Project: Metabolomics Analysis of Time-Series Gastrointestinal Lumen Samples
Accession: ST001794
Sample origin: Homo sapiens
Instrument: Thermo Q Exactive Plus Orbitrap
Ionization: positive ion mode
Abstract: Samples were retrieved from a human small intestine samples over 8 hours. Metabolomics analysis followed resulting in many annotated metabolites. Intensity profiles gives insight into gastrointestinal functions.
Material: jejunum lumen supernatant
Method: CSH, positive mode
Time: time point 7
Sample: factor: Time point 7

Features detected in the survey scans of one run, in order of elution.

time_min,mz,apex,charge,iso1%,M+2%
10.85,214.1129,1.8e5,-,-,-
10.86,431.9186,1.3e5,-,-,-
10.86,802.8144,1.2e5,-,-,-
10.86,140.9972,9.8e4,-,-,-
10.87,298.2753,2.0e5,-,-,-
10.87,829.7283,1.6e5,1,56,-
10.87,352.2473,1.4e5,-,-,-
10.88,214.1450,6.4e5,-,-,-
10.88,466.8866,1.5e5,-,-,-
10.88,180.1026,1.4e5,-,-,-
10.88,824.7731,1.2e5,-,-,-
10.88,214.0614,1.2e5,-,-,-
10.89,238.0686,9.8e4,-,-,-
10.90,214.1164,1.6e5,-,-,-
10.90,469.3307,1.4e5,-,-,-
10.90,196.1215,9.5e4,-,-,-
10.90,159.0272,1.5e5,-,-,-
10.90,558.8597,9.7e4,-,-,-
10.91,153.1391,3.3e5,-,-,-
10.92,196.2200,1.1e5,-,-,-
10.92,372.0480,1.1e5,-,-,-
10.92,252.2331,9.9e4,-,-,-
10.93,410.8577,1.9e5,-,-,-
10.93,237.0767,1.9e5,-,-,-
10.93,196.1809,1.8e5,-,-,-
10.93,218.1524,1.4e5,-,-,-
10.93,158.0353,1.4e5,-,-,-
10.93,239.2255,3.5e5,-,-,-
10.93,213.1918,1.1e5,-,-,-
10.93,350.2318,1.0e5,-,-,-
10.94,312.2547,9.9e4,-,-,-
10.94,257.1692,9.8e4,-,-,-
10.95,214.1095,3.0e5,-,-,-
10.95,187.1270,9.9e4,-,-,-
10.96,142.0043,4.3e5,-,-,-
10.96,750.7962,1.0e5,-,-,-
10.96,548.4697,9.6e4,-,-,-
10.97,213.2281,2.1e5,-,-,-
10.97,214.9579,2.0e5,-,-,-
10.98,424.8982,2.2e5,-,-,-
10.98,252.0467,2.2e5,-,-,-
10.98,197.1682,1.1e5,-,-,-
10.98,140.0687,1.0e5,-,-,-
10.98,199.1833,9.7e4,-,-,-
10.99,881.7614,1.6e5,-,-,-
10.99,304.2623,1.6e5,-,-,-
10.99,319.2451,1.2e5,-,-,-
10.99,142.1596,1.2e5,-,-,-
10.99,378.2992,1.3e5,-,-,-
11.00,321.2608,1.3e5,-,-,-
11.01,210.0592,1.6e5,-,-,-
11.01,140.9979,1.2e5,-,-,-
11.02,214.0361,5.5e5,-,-,-
11.02,122.0969,1.1e5,-,-,-
11.02,124.0875,9.8e4,-,-,-
11.03,214.1167,1.8e5,-,-,-
11.03,546.8334,1.4e5,-,-,-
11.03,734.8257,1.3e5,-,-,-
11.03,292.2271,1.2e5,-,-,-
11.03,227.9561,1.0e5,-,-,-
11.04,478.8454,1.7e5,-,-,-
11.04,588.8205,1.2e5,-,-,-
11.04,360.3250,1.1e5,-,-,-
11.04,128.9540,1.1e5,-,-,-
11.04,682.8086,1.1e5,-,-,-
11.04,278.2489,9.7e4,-,-,-
11.05,602.8624,9.7e4,-,-,-
11.05,196.1207,1.0e5,-,-,-
11.06,804.5495,2.1e5,-,-,-
11.06,880.8327,1.3e5,-,-,-
11.06,600.8478,1.1e5,-,-,-
11.06,854.8299,1.0e5,-,-,-
11.06,666.8384,1.0e5,-,-,-
11.08,490.8717,1.5e5,-,-,-
11.08,760.8252,1.3e5,-,-,-
11.08,626.3511,1.3e5,-,-,-
11.08,236.1685,1.7e5,-,-,-
11.08,159.0272,1.3e5,-,-,-
11.09,140.9979,1.1e5,-,-,-
11.09,161.0075,9.6e4,-,-,-
11.11,214.1450,6.4e5,1,16,-
11.11,196.1807,1.7e5,-,-,-
11.11,534.4536,1.4e5,-,-,-
11.11,220.1683,1.1e5,-,-,-
11.11,458.4222,9.7e4,-,-,-
11.12,159.0271,1.6e5,-,-,-
11.12,158.0200,1.3e5,-,-,-
11.12,398.8990,1.0e5,-,-,-
11.13,896.8499,2.9e5,-,-,-
11.13,925.8990,2.8e5,1,58,-
11.13,1265.0692,2.7e5,1,89,-
11.13,385.3804,2.3e5,-,-,-
11.13,195.1865,1.8e5,-,-,-
11.13,200.1927,1.7e5,-,-,-
11.13,422.3280,1.3e5,-,-,-
11.13,399.3959,1.3e5,-,-,-
11.13,215.0361,1.0e5,-,-,-
11.14,868.8309,3.4e5,-,-,-
11.14,177.0221,1.1e5,-,-,-
11.15,196.1809,1.9e5,-,-,-
11.15,213.2286,1.7e5,-,-,-
11.15,252.2331,1.2e5,-,-,-
11.16,873.7857,2.3e5,-,-,-
11.16,157.9906,1.0e5,-,-,-
11.17,170.1181,1.2e5,-,-,-
11.18,196.2208,1.0e5,-,-,-
11.18,140.9973,1.1e5,-,-,-
11.20,548.4696,1.4e5,-,-,-
11.21,214.1136,2.0e5,-,-,-
11.21,159.0271,1.4e5,-,-,-
11.21,160.0319,1.1e5,-,-,-
11.22,180.1026,1.4e5,-,-,-
11.22,256.0473,1.3e5,-,-,-
11.22,786.8427,1.3e5,-,-,-
11.24,142.0043,4.3e5,-,-,-
11.24,196.1598,1.6e5,-,-,-
11.25,354.8960,1.6e5,-,-,-
11.25,852.8045,1.2e5,-,-,-
11.25,158.0356,1.2e5,-,-,-
11.25,398.8991,1.0e5,-,-,-
11.25,121.0288,9.8e4,-,-,-
11.27,196.1806,1.8e5,-,-,-
11.27,857.7598,1.4e5,-,-,-
11.27,626.3510,1.2e5,-,-,-
11.27,360.3249,1.0e5,-,-,-
11.27,215.0356,1.0e5,-,-,-
11.27,381.2990,1.0e5,-,-,-
11.28,252.0467,2.1e5,-,-,-
11.28,469.3306,1.5e5,-,-,-
11.28,624.8506,1.3e5,-,-,-
11.28,156.1389,1.2e5,-,-,-
11.28,532.8599,1.1e5,-,-,-
11.28,352.8990,4.7e5,-,-,-
11.28,304.2622,1.9e5,-,-,-
11.28,198.1971,1.3e5,-,-,-
11.30,214.0671,2.2e5,-,-,-
11.30,602.8621,1.3e5,-,-,-
11.30,131.1566,1.1e5,-,-,-
11.30,158.0639,9.7e4,-,-,-
11.31,214.1096,3.2e5,-,-,-
11.31,173.0791,2.0e5,-,-,-
11.31,399.3959,1.9e5,-,-,-
11.31,214.0644,1.3e5,-,-,-
11.31,214.1248,1.1e5,-,-,-
11.31,232.1150,1.1e5,-,-,-
11.31,227.9562,1.1e5,-,-,-
11.33,196.1804,1.7e5,-,-,-
11.34,227.2072,1.9e5,-,-,-
11.34,218.0852,1.9e5,-,-,-
11.34,378.2992,1.2e5,-,-,-
11.34,177.0220,1.2e5,-,-,-
11.34,334.2365,1.8e5,-,-,-
11.34,196.1216,1.1e5,-,-,-
11.34,220.1683,1.0e5,-,-,-
11.34,257.1692,9.8e4,-,-,-
11.35,415.2740,4.2e5,-,-,-
11.35,803.5466,3.2e5,-,-,-
11.35,353.2673,1.0e5,-,-,-
11.36,302.1414,1.7e5,-,-,-
11.36,363.9311,1.0e5,-,-,-
11.37,186.2224,2.2e5,-,-,-
11.37,532.8594,9.5e4,-,-,-
11.37,336.2520,3.8e5,1,26,-
11.37,804.5492,2.1e5,-,-,-
11.37,352.2473,1.7e5,-,-,-
11.37,140.9978,1.0e5,-,-,-
11.37,228.2335,9.5e4,-,-,-
11.38,540.8915,6.4e5,-,-,-
11.38,180.1601,1.7e5,-,-,-
11.38,159.0272,1.5e5,-,-,-
11.38,666.8381,1.4e5,-,-,-
11.38,238.0686,1.0e5,-,-,-
11.39,142.9968,3.4e5,-,-,-
11.39,196.1190,1.1e5,-,-,-
11.40,158.0353,1.4e5,-,-,-
11.40,138.0919,1.1e5,-,-,-
11.40,196.1809,1.8e5,-,-,-
11.40,702.8659,1.7e5,-,-,-
11.41,214.0369,3.6e5,-,-,-
11.41,187.1269,1.0e5,-,-,-
11.42,341.3178,1.4e5,-,-,-
11.42,196.2204,1.2e5,-,-,-
11.43,291.2441,1.5e5,-,-,-
11.43,140.9978,1.0e5,-,-,-
11.43,608.8792,5.5e5,-,-,-
11.43,214.1095,4.0e5,-,-,-
11.43,155.1548,1.2e5,-,-,-
11.43,760.8248,1.2e5,-,-,-
11.44,214.1447,5.1e5,-,-,-
11.44,141.1391,1.0e5,-,-,-
11.45,450.3593,2.8e5,1,40,-
11.45,198.1967,1.4e5,-,-,-
11.46,488.8743,4.4e5,-,-,-
11.46,743.6136,3.9e5,-,-,-
11.46,214.1131,2.4e5,-,-,-
11.46,424.8983,1.8e5,-,-,-
11.46,220.0518,1.5e5,-,-,-
11.46,447.9057,1.3e5,-,-,-
11.46,498.9030,3.5e5,-,-,-
11.46,750.7162,2.7e5,1,68,-
11.46,1117.9181,1.9e5,1,68,-
11.46,342.8701,1.6e5,-,-,-
11.46,252.2331,1.0e5,-,-,-
11.46,481.4006,9.9e4,-,-,-
11.46,319.2450,9.7e4,-,-,-
11.47,158.9647,4.8e5,-,-,-
11.47,940.7240,1.0e5,1,44,-
11.48,225.1969,2.1e5,-,-,-
11.48,366.3745,1.6e5,-,-,-
11.48,339.3466,1.4e5,-,-,-
11.48,1427.3305,1.2e5,1,87,-
11.48,532.8606,1.1e5,-,-,-
11.48,183.1945,1.1e5,-,-,-
11.48,198.9575,1.1e5,-,-,-
11.48,480.8428,1.1e5,-,-,-
11.48,548.8304,1.0e5,-,-,-
11.49,420.8865,6.1e5,-,-,-
11.49,121.0289,1.1e5,-,-,-
11.49,1435.2984,1.1e5,-,-,-
11.49,196.1621,1.1e5,-,-,-
11.49,422.3281,1.3e5,-,-,-
11.50,214.0678,2.4e5,-,-,-
11.50,534.8743,1.6e5,-,-,-
11.50,196.1597,1.5e5,-,-,-
11.50,140.9977,1.0e5,-,-,-
11.51,744.6165,2.4e5,-,-,-
11.52,214.1517,3.8e5,-,-,-
11.52,220.0518,1.6e5,-,-,-
11.52,802.8140,1.0e5,-,-,-
11.52,598.8503,3.4e5,-,-,-
11.52,214.9577,2.0e5,-,-,-
11.52,160.0317,9.8e4,-,-,-
11.53,198.1775,3.1e5,-,-,-
11.54,676.8667,2.6e5,-,-,-
11.54,213.2289,1.9e5,-,-,-
11.54,490.8715,1.8e5,-,-,-
11.55,211.1943,2.4e5,-,-,-
11.55,187.1269,9.7e4,-,-,-
11.56,804.5494,1.9e5,-,-,-
11.56,880.8351,1.7e5,-,-,-
11.56,359.3283,1.0e5,-,-,-
11.58,213.1918,1.0e5,-,-,-
11.58,214.0645,1.3e5,-,-,-
11.58,152.1440,1.0e5,-,-,-
11.59,217.1056,2.4e5,-,-,-
11.59,786.8421,1.8e5,-,-,-
11.59,178.1234,1.0e5,-,-,-
11.60,803.5463,4.2e5,-,-,-
11.60,142.1596,1.1e5,-,-,-
11.61,225.2101,5.0e5,-,-,-
11.61,321.2607,1.4e5,-,-,-
11.61,332.2210,1.1e5,-,-,-
11.61,196.1214,1.1e5,-,-,-
11.61,750.7953,1.0e5,-,-,-
11.61,480.8425,9.9e4,-,-,-
11.61,431.9187,1.1e5,-,-,-
11.62,214.1061,4.9e5,-,-,-
11.62,218.9207,2.7e5,-,-,-
11.62,692.8374,2.1e5,-,-,-
11.62,352.2474,1.6e5,-,-,-
11.62,196.1596,1.5e5,-,-,-
11.62,227.9560,1.2e5,-,-,-
11.62,257.1691,1.0e5,-,-,-
11.62,196.1620,1.0e5,-,-,-
11.63,294.9401,4.6e5,-,-,-
11.63,258.1507,1.9e5,-,-,-
11.63,885.7907,1.3e5,-,-,-
11.63,278.2492,1.0e5,-,-,-
11.64,125.1078,5.9e5,-,-,-
11.64,228.1970,1.1e5,-,-,-
11.65,556.8623,2.6e5,-,-,-
11.65,744.8541,2.3e5,-,-,-
11.65,252.0467,2.0e5,-,-,-
11.65,173.0792,2.0e5,-,-,-
11.65,304.2622,1.8e5,-,-,-
11.65,558.8595,1.0e5,-,-,-
11.66,430.2452,2.7e5,-,-,-
11.66,466.8866,1.4e5,-,-,-
11.66,198.1968,1.4e5,-,-,-
11.66,626.3511,1.4e5,-,-,-
11.66,164.1370,1.3e5,-,-,-
11.66,346.8821,1.0e5,-,-,-
11.67,213.2286,1.7e5,-,-,-
11.67,278.8945,1.2e5,-,-,-
11.67,481.2558,1.1e5,-,-,-
11.68,210.0592,1.4e5,-,-,-
11.68,132.1388,1.1e5,-,-,-
11.68,125.1078,5.4e5,-,-,-
11.68,214.1512,4.8e5,-,-,-
11.68,334.2365,1.7e5,-,-,-
11.68,199.1834,9.6e4,-,-,-
11.69,237.0766,1.7e5,-,-,-
11.69,337.2557,1.1e5,-,-,-
11.69,285.2912,1.0e5,-,-,-
11.69,301.1487,9.7e4,-,-,-
11.70,566.8908,1.9e5,-,-,-
11.70,172.1339,1.2e5,-,-,-
11.70,157.9906,1.0e5,-,-,-
11.70,214.1095,3.1e5,-,-,-
11.70,530.8626,3.1e5,-,-,-
11.70,241.2229,1.5e5,-,-,-
11.71,138.1282,1.8e5,-,-,-
11.71,128.9540,1.1e5,-,-,-
11.72,694.8343,1.0e5,-,-,-
11.73,422.8836,2.0e5,-,-,-
11.73,263.2382,9.8e4,-,-,-
11.74,196.1810,1.6e5,-,-,-
11.74,412.8548,1.3e5,-,-,-
11.74,122.0969,1.1e5,-,-,-
11.74,158.0197,1.2e5,-,-,-
11.75,1119.9320,1.7e5,1,89,-
11.75,372.0478,1.3e5,-,-,-
11.75,718.8541,1.1e5,-,-,-
11.75,462.8748,9.9e4,-,-,-
11.76,379.9179,1.1e5,-,-,-
11.76,854.8302,1.1e5,-,-,-
11.77,214.1510,4.9e5,1,23,-
11.77,746.6323,1.6e5,-,-,-
11.77,140.1269,1.5e5,-,-,-
11.78,494.4132,4.9e5,1,10,-
11.78,172.2067,3.5e5,-,-,-
11.78,213.2285,1.7e5,-,-,-
11.78,196.1809,1.6e5,-,-,-
11.78,284.9114,1.6e5,-,-,-
11.78,158.0352,1.4e5,-,-,-
11.78,458.4222,1.3e5,-,-,-
11.78,548.4697,1.2e5,-,-,-
11.78,280.1637,1.1e5,-,-,-
11.79,384.3685,1.1e5,-,-,-
11.79,130.1637,9.5e4,-,-,-
11.80,214.0714,3.7e5,-,-,-
11.80,350.2555,1.6e5,-,-,-
11.81,745.6290,4.3e5,-,-,-
11.81,750.7150,3.5e5,-,-,-
11.81,1417.3463,2.6e5,-,-,-
11.81,370.4842,2.6e5,-,-,-
11.81,366.3747,2.5e5,-,-,-
11.81,271.2430,2.4e5,-,-,-
11.81,176.1520,2.4e5,-,-,-
11.81,241.1958,2.1e5,-,-,-
11.82,369.2180,6.5e5,-,-,-
11.82,751.7120,4.9e5,-,-,-
11.82,371.3171,3.9e5,-,-,-
11.82,159.1174,2.9e5,-,-,-
11.82,394.2945,1.5e5,-,-,-
11.82,159.0340,1.0e5,-,-,-
11.83,150.0272,5.0e5,-,-,-
11.83,205.1960,4.5e5,-,-,-
11.83,163.1487,2.2e5,-,-,-
11.84,780.7620,5.8e5,-,-,-
11.84,285.2586,5.1e5,-,-,-
11.84,217.1958,4.5e5,-,-,-
11.84,301.2902,3.3e5,-,-,-
11.84,725.0638,3.0e5,-,-,-
11.84,357.8345,2.7e5,-,-,-
11.84,245.2274,2.7e5,-,-,-
11.84,173.1332,2.5e5,-,-,-
11.85,781.7658,6.5e5,-,-,-
11.85,159.2604,6.5e5,-,-,-
11.85,273.2588,6.1e5,-,-,-
11.85,181.4273,5.7e5,-,-,-
11.85,313.2901,5.5e5,-,-,-
11.85,386.3801,4.7e5,-,-,-
11.85,236.1685,4.5e5,-,-,-
11.85,201.1644,4.0e5,-,-,-
11.85,131.0859,3.8e5,-,-,-
11.85,358.0850,3.8e5,-,-,-
11.85,159.1531,3.4e5,-,-,-
11.85,145.1017,3.4e5,-,-,-
11.85,159.0416,3.3e5,-,-,-
11.85,738.7104,3.3e5,-,-,-
11.85,750.7146,3.2e5,-,-,-
11.85,299.2744,3.2e5,-,-,-
11.85,128.0624,2.9e5,-,-,-
11.85,187.1488,2.8e5,-,-,-
11.85,737.6972,2.7e5,-,-,-
11.85,159.2644,1.7e5,-,-,-
11.85,129.0703,1.5e5,-,-,-
11.85,372.3205,1.4e5,-,-,-
11.85,159.6998,1.3e5,-,-,-
11.85,159.5883,9.9e4,-,-,-
11.86,304.1807,3.2e5,-,-,-
11.86,419.3174,2.2e5,-,-,-
11.86,302.1416,1.1e5,-,-,-
11.88,214.1061,5.8e5,-,-,-
11.89,192.1391,2.1e5,-,-,-
11.89,391.2561,1.6e5,-,-,-
11.90,608.8793,3.9e5,-,-,-
11.90,214.0685,3.1e5,-,-,-
11.90,220.9351,1.4e5,-,-,-
11.90,481.2555,1.4e5,-,-,-
11.90,431.9188,1.2e5,-,-,-
11.90,1119.9341,9.9e4,-,-,-
11.91,214.1094,3.2e5,-,-,-
11.91,288.9232,2.4e5,-,-,-
11.91,194.1180,1.2e5,-,-,-
11.92,252.0469,1.2e5,-,-,-
11.92,151.0971,1.7e5,-,-,-
11.92,430.2451,1.2e5,-,-,-
11.92,379.9177,1.1e5,-,-,-
